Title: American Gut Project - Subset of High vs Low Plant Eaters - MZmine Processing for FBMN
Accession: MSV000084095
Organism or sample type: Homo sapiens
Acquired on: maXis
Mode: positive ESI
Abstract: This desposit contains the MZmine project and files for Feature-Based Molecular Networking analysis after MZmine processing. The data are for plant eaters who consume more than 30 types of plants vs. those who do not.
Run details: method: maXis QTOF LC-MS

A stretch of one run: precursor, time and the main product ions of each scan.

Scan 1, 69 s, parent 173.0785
# mass;Intensity
84.9586;255
122.0171;286
126.9744;155
131.9283;105
142.9862;177
143.9869;86
148.0180;136
148.9708;132
150.0123;105
153.9564;336
159.9665;164
166.9811;118
173.0761;1000

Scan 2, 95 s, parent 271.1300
# mass;Intensity
84.9613;84
118.9912;58
142.0756;42
163.0246;76
181.0350;89
183.0754;110
207.0527;139
218.0946;29
219.8760;92
225.0710;55
227.1034;39
228.9085;97
233.0683;76
240.9169;113
251.0803;186
271.1286;1000

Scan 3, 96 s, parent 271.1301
# mass;Intensity
105.0399;85
120.0438;115
133.0975;99
140.9586;71
141.1678;74
163.0278;186
187.0307;82
207.0450;71
209.0401;71
223.1706;90
223.9155;96
225.0547;71
233.0683;68
246.9051;85
251.0830;236
263.9052;96
266.9057;79
271.1324;1000

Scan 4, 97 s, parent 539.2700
# mass;Intensity
223.9669;21
251.0811;19
261.1119;22
331.3770;18
347.3123;29
386.8968;21
408.7781;26
414.2073;24
416.9023;29
462.1085;28
470.8466;19
478.7380;28
481.2640;154
481.3623;20
482.2604;32
484.2820;26
534.3646;19
539.2665;1000

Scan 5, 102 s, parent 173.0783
# mass;Intensity
82.0686;356
84.9588;1000
115.9691;356
116.0014;346
118.8716;539
132.0109;336
136.0678;356
141.9785;308
143.9948;336
149.9573;269
150.0140;635
150.0716;471
153.9572;279
156.9757;298
158.8004;154
161.0835;336
162.0076;490
173.0766;673

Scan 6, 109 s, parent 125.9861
# mass;Intensity
84.9604;1000
85.9656;75
97.0080;122
102.9713;372

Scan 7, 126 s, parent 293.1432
# mass;Intensity
126.0433;114
133.0836;55
163.0245;188
174.9283;53
181.0386;162
186.9341;74
207.0481;51
207.9446;45
213.9340;46
214.9262;45
247.9194;56
251.0760;97
255.3110;52
258.2329;48
263.9029;43
277.0969;52
278.1055;48
293.1464;1000

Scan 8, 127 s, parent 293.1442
# mass;Intensity
89.0614;75
161.0111;92
161.0635;73
163.0250;186
171.8425;97
174.0744;68
181.0410;89
183.0755;63
196.0848;63
205.0863;68
207.0563;146
218.0945;121
225.0680;112
235.0754;72
251.0769;210
265.8960;70
277.0997;63
293.1428;1000

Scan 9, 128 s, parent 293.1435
# mass;Intensity
118.9993;87
145.0220;87
163.0264;150
165.0262;70
181.0403;125
184.1264;58
186.1123;62
189.0475;55
207.0478;86
218.0949;156
233.0663;167
249.0005;73
250.9776;58
251.0845;467
269.2032;78
271.1225;120
277.1008;87
293.1431;1000

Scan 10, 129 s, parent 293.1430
# mass;Intensity
126.0501;47
145.0166;111
146.0937;41
161.0627;89
162.0152;49
175.0128;44
175.0551;71
175.9958;40
181.0380;50
207.0522;172
211.0447;45
227.1082;46
231.0595;43
251.0752;104
268.9069;55
270.8810;49
277.0928;63
293.1421;1000

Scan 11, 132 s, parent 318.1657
# mass;Intensity
89.0608;114
90.0635;39
125.0243;72
132.0791;47
133.0867;45
141.1027;64
146.0952;58
151.0946;69
215.2600;59
229.8979;69
247.1815;55
266.9085;39
280.9362;59
287.1385;38
288.8457;45
300.1659;47
301.8771;53
318.1659;1000

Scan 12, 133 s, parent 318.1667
# mass;Intensity
79.0529;27
89.0595;25
124.0853;26
133.0868;64
169.0892;15
195.0906;16
214.9117;8
216.9649;24
224.0012;25
229.0554;10
248.0324;21
286.8584;21
291.9055;24
295.8690;16
311.9617;24
318.1662;1000

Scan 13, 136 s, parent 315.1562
# mass;Intensity
89.0609;97
121.0854;49
152.0492;42
161.0624;58
163.0255;148
166.0915;38
181.0383;75
196.0832;60
207.0542;208
225.0652;43
233.0699;117
247.9137;38
251.0775;180
252.0893;42
262.1167;41
277.0912;58
312.9298;38
315.1546;1000

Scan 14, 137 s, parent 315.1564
# mass;Intensity
89.0597;47
141.0502;35
148.0621;35
161.0645;33
163.0278;103
166.0910;52
177.1140;48
181.0365;55
196.0870;81
207.0533;211
210.1058;35
225.0693;101
225.1123;34
233.0633;47
251.0806;270
277.1014;79
293.1436;92
315.1573;1000

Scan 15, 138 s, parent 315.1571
# mass;Intensity
89.0594;59
100.9918;76
102.0681;52
133.0852;144
145.0196;62
160.0630;32
163.0273;64
181.0366;97
205.0896;67
207.0507;105
225.0619;86
233.0672;110
249.1027;37
251.0780;159
277.0963;226
293.1438;75
313.2719;44
315.1576;1000

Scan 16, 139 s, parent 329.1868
# mass;Intensity
89.0609;699
91.0649;77
131.0546;86
133.0849;1000
144.0750;286
166.0897;376
173.0665;85
175.0943;81
177.1122;261
221.1364;188
222.1434;79
222.1868;90
232.1261;77
239.1512;137
263.9027;182
283.1799;81
292.3484;86
329.1913;85

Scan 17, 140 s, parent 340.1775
# mass;Intensity
89.0588;13
102.0673;5
124.0803;16
133.0854;9
300.0644;6
308.8944;5
310.2309;6
314.9179;8
314.9343;7
324.9729;6
332.2159;6
337.6730;7
338.1661;8
340.1780;1000

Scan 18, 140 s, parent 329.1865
# mass;Intensity
87.0418;64
89.0595;1000
133.0848;490
134.0869;92
144.0774;169
166.0890;146
167.0858;46
172.8593;42
175.0947;61
177.1106;194
181.0477;41
188.1038;39
191.0794;54
221.1408;69
227.2011;50
250.9251;43
285.0625;39
309.2018;42

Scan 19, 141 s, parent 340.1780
# mass;Intensity
80.0552;6
89.0601;26
102.0680;5
133.0845;26
144.0750;9
337.6640;5
338.1706;16
340.1776;1000

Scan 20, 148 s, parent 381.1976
# mass;Intensity
87.0424;122
89.0607;815
102.0704;83
131.0725;197
133.0870;875
159.0445;87
166.0920;177
167.0943;82
177.1076;130
181.0362;96
189.0422;127
221.1391;87
234.0723;103
251.0798;94
277.0998;80
320.1463;80
379.2958;87
381.1971;1000

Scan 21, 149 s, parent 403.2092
# mass;Intensity
80.0530;105
89.0593;1000
103.0371;143
133.0834;548
143.0013;129
144.0785;290
147.0673;138
161.0683;114
163.0276;125
166.0916;405
188.1033;236
207.0578;372
251.0802;347
274.1025;111
277.0994;207
295.1072;185
401.2024;136
403.2123;795

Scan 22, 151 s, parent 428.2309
# mass;Intensity
89.0597;92
124.0800;7
133.0867;39
144.0773;12
155.0955;8
166.0894;27
177.1118;19
207.0534;7
232.1291;6
309.1879;6
425.2284;15
425.7245;28
426.2268;17
428.2310;1000

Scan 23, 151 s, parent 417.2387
# mass;Intensity
89.0598;1000
90.0635;76
91.0724;29
103.0392;38
122.0599;33
133.0846;522
143.0627;30
144.0745;284
166.0917;285
177.1120;171
188.1006;133
209.1370;41
221.1389;56
239.1534;43
345.2645;29
367.0282;31
384.2090;48
415.1995;54

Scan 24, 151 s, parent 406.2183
# mass;Intensity
80.0545;29
87.0427;58
89.0594;434
91.0685;15
102.0674;62
124.0796;88
131.0678;24
133.0850;266
155.0985;64
173.1095;18
177.1119;142
178.1152;21
186.1170;15
199.1251;32
221.1279;14
283.1713;29
403.7100;41
406.2180;1000

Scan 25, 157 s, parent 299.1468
# mass;Intensity
102.0911;74
137.1261;78
142.0484;74
177.1245;64
179.0671;56
193.1346;104
195.1197;54
222.0142;48
226.1000;60
260.9684;98
263.2462;122
269.0281;78
279.9817;80
281.1151;50
282.8659;74
283.1703;72
297.1648;126
299.1487;1000

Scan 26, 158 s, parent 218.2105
# mass;Intensity
88.0787;324
133.1014;366
135.1170;253
135.1479;253
156.1768;1000
194.9409;267
199.1856;380
216.1967;338

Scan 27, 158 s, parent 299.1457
# mass;Intensity
81.0659;100
97.0999;97
103.0450;123
131.1078;90
161.1319;55
164.9734;110
178.9781;65
181.1005;158
193.0035;103
193.1385;223
229.0898;119
294.9047;58
297.1281;58
299.1474;1000

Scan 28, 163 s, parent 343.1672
# mass;Intensity
88.0791;100
95.0445;102
95.0846;73
165.0863;78
195.1360;111
203.0314;113
243.1235;84
262.9133;57
281.1234;70
285.1336;119
290.1591;129
298.0711;59
300.8666;73
313.1228;89
321.8441;86
341.0984;116
341.1586;518
343.1665;1000

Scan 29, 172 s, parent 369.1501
# mass;Intensity
93.0667;82
107.0947;92
116.0568;72
185.0076;69
191.1006;67
225.0557;83
233.8489;91
236.1178;83
249.1095;74
307.1141;101
309.1313;219
310.1331;76
332.2285;80
364.0789;82
367.1331;513
367.1732;192
367.2650;74
369.1502;1000

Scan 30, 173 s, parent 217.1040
# mass;Intensity
149.0010;82
195.0701;235
199.1823;41
205.0409;95
217.1051;1000

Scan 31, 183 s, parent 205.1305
# mass;Intensity
116.9827;99
134.0443;78
154.9430;57
159.0802;80
168.0532;31
178.1178;385
195.0166;57
196.1306;106
203.1115;66
205.1291;1000

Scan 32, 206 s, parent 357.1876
# mass;Intensity
89.0555;40
98.9823;31
105.0674;33
117.0598;39
167.0592;30
188.0553;40
199.1014;37
209.1466;32
219.1653;46
235.0964;36
236.0679;34
249.0235;37
260.0013;56
297.0056;30
299.1780;37
355.1255;32
355.2441;123
357.1844;1000

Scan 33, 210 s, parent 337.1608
# mass;Intensity
95.0483;91
98.9755;63
109.1002;54
116.0617;67
154.9426;56
168.9705;84
171.1304;54
197.0243;110
219.1688;63
221.2222;56
254.1396;50
273.1883;50
275.1548;61
277.1435;45
295.0132;58
306.9857;56
335.2313;89
337.1613;1000

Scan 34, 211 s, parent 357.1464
# mass;Intensity
79.0566;96
81.0704;58
85.0623;65
133.0567;47
143.0286;42
143.0824;50
152.0821;50
153.0433;42
173.0649;62
175.1472;54
239.1604;45
247.0058;32
269.1394;62
327.1489;50
333.1627;37
354.1653;97
355.1871;49
357.1476;1000

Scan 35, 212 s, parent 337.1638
# mass;Intensity
97.0923;139
104.0585;112
129.0652;179
145.0972;131
178.1306;163
197.0286;116
217.1194;151
218.1228;116
219.1690;171
227.2047;139
236.1016;131
265.1690;147
277.1541;135
278.1461;251
315.0243;76
335.1605;207
335.2071;139
337.1657;1000

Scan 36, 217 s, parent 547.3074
# mass;Intensity
89.0606;10
106.0748;8
135.0163;9
159.1172;18
171.1373;31
175.9514;8
205.0795;8
213.1348;9
216.1813;9
245.1904;10
247.2060;15
403.1994;21
449.1575;8
501.2992;10
504.3039;12
545.2820;13
545.3562;170
547.3080;1000

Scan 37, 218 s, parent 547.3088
# mass;Intensity
89.0604;11
95.0896;12
128.0620;13
131.0885;10
141.1241;10
229.1967;10
269.1941;11
287.1432;12
337.2094;11
403.1945;15
440.6977;10
441.2193;11
501.3001;18
503.3108;17
504.3192;10
530.1905;13
545.3640;420
547.3079;1000

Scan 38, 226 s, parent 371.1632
# mass;Intensity
89.0609;44
91.0591;53
119.0004;36
141.0018;32
173.0745;35
180.0304;35
199.1658;54
206.1265;37
221.9538;32
303.1595;35
328.1954;93
330.2140;29
345.2237;35
346.2169;124
347.2036;50
367.2094;29
369.3569;47
371.1634;1000

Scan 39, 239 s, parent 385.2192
# mass;Intensity
83.0846;10
97.0659;12
110.1034;14
116.0712;9
141.8752;13
153.9726;9
183.2106;10
200.0526;11
201.0348;10
208.1779;8
256.1690;13
325.1467;13
342.2150;20
343.2270;21
360.2159;8
360.2401;12
373.7354;10
385.2187;1000

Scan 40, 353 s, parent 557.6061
# mass;Intensity
79.0843;11
89.0983;15
109.1493;11
184.1810;7
275.2235;14
319.2755;26
320.2810;11
328.8653;9
443.4396;8
499.5815;29
500.5750;11
513.5584;13
514.5662;8
554.5924;70
555.0988;41
555.6179;18
556.1023;18
557.6038;1000

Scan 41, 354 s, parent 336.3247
# mass;Intensity
150.1229;47
152.1393;40
164.1436;18
194.1220;52
195.1305;86
224.1761;730
225.1801;56
336.3247;1000

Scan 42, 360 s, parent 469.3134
# mass;Intensity
251.0793;7
311.2938;20
312.2979;6
411.3112;6
469.3137;1000

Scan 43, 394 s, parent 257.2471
# mass;Intensity
75.0432;92
81.0663;101
83.0489;185
83.0916;159
85.1002;107
87.0446;214
89.0570;104
93.0675;72
101.0585;116
103.0739;275
109.1058;81
111.0838;69
125.0923;69
163.1445;133
201.1920;118
219.1931;81
257.2451;1000

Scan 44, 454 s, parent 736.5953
# mass;Intensity
99.0849;11
117.0896;11
143.1054;25
171.1292;9
175.1298;9
199.1639;17
227.1991;362
228.2035;59
233.1799;14
255.2328;32
271.2295;22
283.2651;11
311.2971;16
367.3551;41
733.4894;26
733.9988;15
734.4957;10
736.5947;1000

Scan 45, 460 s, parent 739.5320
# mass;Intensity
171.1393;13
309.2780;13
310.2834;7
457.2795;10
736.5876;8
739.5334;1000

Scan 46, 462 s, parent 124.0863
# mass;Intensity
107.0836;84
124.0866;1000

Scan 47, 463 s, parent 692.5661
# mass;Intensity
87.0426;13
131.0811;13
143.1084;42
199.1725;14
227.1996;329
228.2047;37
255.2288;31
279.1345;19
281.2714;12
311.2925;35
391.2639;12
412.2888;12
415.3036;12
594.9683;13
689.4778;57
689.9732;21
690.5118;13
692.5659;1000

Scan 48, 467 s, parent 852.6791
# mass;Intensity
133.0856;10
149.0241;9
171.1368;57
199.1711;11
227.2008;167
228.2038;35
255.2324;228
256.2375;29
283.2622;30
311.2979;104
312.3000;15
807.6204;9
807.9962;35
809.0019;12
848.5798;19
850.0466;11
850.6544;9
852.6819;1000

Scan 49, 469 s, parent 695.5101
# mass;Intensity
140.1033;6
171.1401;5
172.1393;6
227.1983;6
309.2724;10
310.2788;9
413.2429;7
552.3893;5
552.5535;5
693.5449;5
695.5068;1000

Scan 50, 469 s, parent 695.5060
# mass;Intensity
95.0847;6
96.0895;6
172.1405;7
227.2029;5
309.2766;7
311.2846;5
313.2778;6
413.2456;12
551.3938;6
692.4682;7
693.4911;5
695.5062;1000

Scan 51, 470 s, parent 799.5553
# mass;Intensity
117.0920;25
173.1532;11
175.1314;11
227.2002;31
255.2300;16
413.2523;15
442.2892;11
517.3109;13
545.3318;52
546.3262;12
573.3600;26
574.3677;14
795.5974;22
795.6584;15
796.5955;26
797.5686;26
797.6293;14
799.5551;1000

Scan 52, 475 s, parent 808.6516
# mass;Intensity
123.1169;9
171.1404;28
199.1679;11
227.2003;175
228.2058;15
255.2323;183
256.2329;37
257.2388;8
283.2619;6
306.1664;6
310.2856;7
311.2981;15
334.1671;24
352.1750;15
804.5508;12
805.5599;12
806.6316;7
808.6518;1000

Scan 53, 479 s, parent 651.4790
# mass;Intensity
90.0661;10
149.0968;10
223.1614;11
251.2423;15
258.1548;10
264.2664;10
279.2309;12
283.2726;11
304.1536;12
308.2490;11
309.2787;18
311.2140;11
337.2495;18
406.2163;11
487.3259;10
520.3738;12
648.4811;27
651.4800;1000

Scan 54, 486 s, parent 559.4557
# mass;Intensity
81.0708;33
106.9801;29
124.0853;145
165.1657;26
171.1374;713
173.1436;51
199.1717;157
227.1995;1000
228.2034;108
252.2740;27
255.2258;146
257.2293;27
270.2779;53
283.2628;859
284.2658;154
474.2612;32
538.5143;45
539.5340;45

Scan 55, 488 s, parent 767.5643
# mass;Intensity
89.0571;6
117.0897;8
171.1359;7
199.1712;8
200.1674;8
227.1990;11
255.2417;7
309.2722;12
311.2897;34
395.3816;14
396.3959;7
485.3139;10
521.4822;6
763.6168;11
764.6212;65
764.9693;7
765.6322;31
767.5659;1000

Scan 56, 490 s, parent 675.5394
# mass;Intensity
227.2000;949
228.2041;131
255.2313;1000
256.2341;146
283.2635;27

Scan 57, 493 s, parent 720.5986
# mass;Intensity
116.0808;8
117.0927;9
165.0928;9
175.1389;8
199.1701;12
227.2005;156
228.2020;20
245.1597;8
255.2322;172
256.2347;19
273.1979;12
309.2743;18
310.2820;8
345.1747;25
348.1297;9
395.3890;10
717.5216;8
720.5995;1000

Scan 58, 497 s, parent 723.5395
# mass;Intensity
122.0637;10
135.0906;11
175.1302;16
199.1638;15
200.1709;14
227.2079;15
305.2419;14
310.2703;11
311.2975;34
312.3033;10
343.1751;12
617.4193;10
663.4600;9
720.5209;10
720.6003;40
721.5174;14
721.5958;26
723.5356;1000

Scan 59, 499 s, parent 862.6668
# mass;Intensity
227.1997;1000
228.2035;137
309.2782;796
310.2812;178
858.6354;333
859.6365;152
860.6423;27

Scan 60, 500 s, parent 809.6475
# mass;Intensity
227.1996;52
228.2066;6
255.2310;74
256.2357;14
283.2614;74
284.2647;14
285.2692;6
311.2939;25
312.2990;10
525.3783;6
805.7000;7
806.5797;9
809.6473;1000

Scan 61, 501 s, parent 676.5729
# mass;Intensity
171.1397;43
177.0893;48
190.1173;24
227.1996;132
228.1987;24
255.2306;194
256.2374;89
283.2642;27
311.3010;75
366.8385;27
372.2690;25
395.3883;54
409.2960;32
425.3165;30
501.4765;35
631.3705;29
673.4666;39
676.5738;1000

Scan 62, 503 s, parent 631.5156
# mass;Intensity
199.1687;137
227.2003;984
228.2027;175
255.2318;1000
256.2354;191
283.2628;187
284.2667;20

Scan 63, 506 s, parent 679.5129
# mass;Intensity
89.0573;7
95.0845;11
171.1376;7
227.2030;11
283.2572;7
309.2775;13
310.2829;10
311.2924;34
397.2529;10
494.9930;7
623.3979;6
664.6045;6
676.4802;11
676.5828;12
677.4067;15
677.4948;11
677.5584;8
679.5096;1000

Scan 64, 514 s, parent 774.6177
# mass;Intensity
227.2002;549
228.2034;74
309.2787;442
310.2825;89
311.2941;35
770.5841;1000
771.5875;611
772.5906;118

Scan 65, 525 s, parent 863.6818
# mass;Intensity
227.1999;1000
228.2033;122
255.2307;804
256.2352;127
283.2620;825
284.2656;166
311.2937;956
312.2972;195

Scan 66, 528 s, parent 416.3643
# mass;Intensity
95.0834;41
97.1021;49
107.0471;38
122.0740;48
123.0794;86
135.0788;88
145.1023;38
149.0948;64
150.0662;58
151.0748;1000
152.0809;120
163.1110;36
177.0922;193
191.1068;152
192.1102;53
205.1190;107
414.3851;36
416.3635;598

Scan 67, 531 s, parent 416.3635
# mass;Intensity
123.0793;89
135.0802;62
150.0648;109
151.0752;1000
152.0770;53
161.0550;27
162.0657;41
163.0740;62
164.0847;55
165.0916;37
173.0910;25
176.0826;44
177.0916;168
178.0916;23
191.1063;223
205.1237;99
387.3266;24
416.3654;863

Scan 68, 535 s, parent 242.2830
# mass;Intensity
200.0589;129
202.8770;118
242.2832;1000

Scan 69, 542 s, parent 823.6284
# mass;Intensity
227.2004;16
228.2066;5
255.2302;41
256.2331;17
283.2661;12
309.2791;21
310.2809;19
311.2918;18
541.3665;6
819.6691;10
820.6874;163
821.6921;84
823.6279;1000

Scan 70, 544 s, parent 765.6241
# mass;Intensity
283.2605;6
307.2649;5
312.2998;13
761.5901;8
762.5806;6
762.6711;6
763.5056;8
763.5709;5
763.6153;6
765.6221;1000

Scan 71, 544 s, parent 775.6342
# mass;Intensity
89.0607;24
219.1763;35
227.1994;1000
228.2049;126
229.2094;38
255.2324;288
283.2613;262
284.2718;29
311.2936;898
312.3000;140
313.3032;27
772.5856;21
773.5407;22
773.5784;20

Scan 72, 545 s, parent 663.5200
# mass;Intensity
111.1131;20
115.0349;13
278.2875;18
279.2399;18
283.2627;14
309.2933;14
311.2811;17
313.2653;19
382.3533;13
385.3208;14
429.0898;13
527.8235;15
535.7347;18
588.2943;13
607.3901;15
659.5778;17
660.4940;35
663.5179;1000

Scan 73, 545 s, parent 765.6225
# mass;Intensity
283.2628;11
284.2693;7
309.2793;6
311.2904;6
481.3543;7
509.3895;5
762.5927;23
763.4544;7
763.5152;12
763.5947;18
765.6234;1000

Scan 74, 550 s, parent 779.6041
# mass;Intensity
227.2111;7
255.2394;19
256.2353;12
283.2619;22
309.2778;21
312.3019;8
551.3868;7
583.3898;5
723.2455;6
775.6478;7
776.6605;134
777.3361;6
777.5128;8
777.6625;68
778.0298;6
779.6021;1000
